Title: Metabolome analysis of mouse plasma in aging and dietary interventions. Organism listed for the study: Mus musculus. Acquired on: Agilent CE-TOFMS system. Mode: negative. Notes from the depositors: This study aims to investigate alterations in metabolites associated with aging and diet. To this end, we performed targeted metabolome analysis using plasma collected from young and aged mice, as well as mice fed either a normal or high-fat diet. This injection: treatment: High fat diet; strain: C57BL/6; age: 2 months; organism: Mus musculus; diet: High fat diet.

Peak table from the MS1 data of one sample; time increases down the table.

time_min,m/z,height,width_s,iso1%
11.93,60.800,2.9e3,7,-
11.94,91.038,2.1e3,16,-
11.94,118.022,1.8e3,3,-
11.95,58.612,3.6e3,4,-
11.96,121.426,1.8e3,5,-
11.98,60.117,8.9e3,7,-
11.98,120.550,3.5e3,7,-
11.98,92.292,3.4e3,6,-
11.98,61.145,3.2e3,4,-
12.00,92.133,1.1e4,8,-
12.00,61.400,2.2e3,8,-
12.00,121.382,2.0e3,9,-
12.00,118.401,1.9e3,9,-
12.00,61.871,1.5e3,6,-
12.01,61.500,1.9e3,5,-
12.01,207.011,1.7e3,4,-
12.02,682.014,3.5e3,15,-
12.03,124.036,2.0e3,7,-
12.04,58.919,4.1e3,7,-
12.04,120.626,3.2e3,6,-
12.04,121.337,1.9e3,4,-
12.06,59.980,1.5e4,5,-
12.06,120.479,3.9e3,6,-
12.06,60.623,3.5e3,5,-
12.06,123.994,1.7e3,7,-
12.08,120.173,7.3e3,6,-
12.08,61.090,3.2e3,6,-
12.08,92.481,2.1e3,5,-
12.08,150.044,1.4e3,11,-
12.10,118.705,1.6e3,7,-
12.11,118.807,1.6e3,5,-
12.12,118.388,1.9e3,9,-
12.12,121.779,1.5e3,7,-
12.13,59.806,1.0e4,5,-
12.13,60.121,8.5e3,9,-
12.13,144.991,2.7e3,14,-
12.13,118.211,2.0e3,5,-
12.14,77.994,3.8e3,5,-
12.14,118.743,1.8e3,7,-
12.14,92.666,1.6e3,7,-
12.14,61.660,1.6e3,5,-
12.14,92.622,1.5e3,5,-
12.15,59.674,1.4e4,5,-
12.15,58.910,4.1e3,5,-
12.15,137.048,1.9e3,26,-
12.15,124.032,1.7e3,7,-
12.16,123.990,2.1e3,19,-
12.17,60.695,3.1e3,7,-
12.17,61.149,2.6e3,7,-
12.17,91.036,1.6e3,3,-
12.21,77.997,3.8e3,6,-
12.21,120.991,2.4e3,5,-
12.22,59.946,7.4e3,5,-
12.22,209.031,4.3e3,3,-
12.22,92.292,3.2e3,5,-
12.22,60.673,3.2e3,3,-
12.22,137.044,1.6e3,6,-
12.22,61.665,1.6e3,6,-
12.22,121.792,1.5e3,7,-
12.23,92.219,4.4e3,6,-
12.23,58.919,3.9e3,5,-
12.23,60.763,3.0e3,5,-
12.24,58.942,4.6e3,6,-
12.26,120.269,5.2e3,9,-
12.26,294.982,2.4e3,132,-
12.27,120.473,3.9e3,7,-
12.27,61.341,2.2e3,4,-
12.29,60.185,6.8e3,15,-
12.29,120.562,3.5e3,3,-
12.29,106.022,2.1e3,53,-
12.30,60.533,4.0e3,6,-
12.30,194.984,3.2e3,88,-
12.30,61.368,1.9e3,6,-
12.31,60.167,6.9e3,22,-
12.31,61.090,3.1e3,22,-
12.31,122.047,2.5e3,5,-
12.31,61.687,1.6e3,11,-
12.31,121.740,1.5e3,6,-
12.32,62.028,2.6e3,5,-
12.32,180.088,1.5e3,302,-
12.33,60.139,8.2e3,10,-
12.33,137.048,1.9e3,21,-
12.33,61.482,1.8e3,6,-
12.33,121.612,1.5e3,6,-
12.34,254.982,5.6e3,3,-
12.35,59.752,1.1e4,3,-
12.35,118.959,1.7e3,3,-
12.36,122.041,2.9e3,5,-
12.36,121.863,1.4e3,5,-
12.37,60.370,5.0e3,8,-
12.37,58.785,4.4e3,4,-
12.37,60.537,3.8e3,8,-
12.37,120.512,3.7e3,5,-
12.39,174.988,1.2e4,4,-
12.39,68.999,4.2e3,4,-
12.39,120.575,3.4e3,7,-
12.39,61.373,2.0e3,9,-
12.40,58.718,4.3e3,5,-
12.40,118.693,1.7e3,5,-
12.40,61.656,1.5e3,5,-
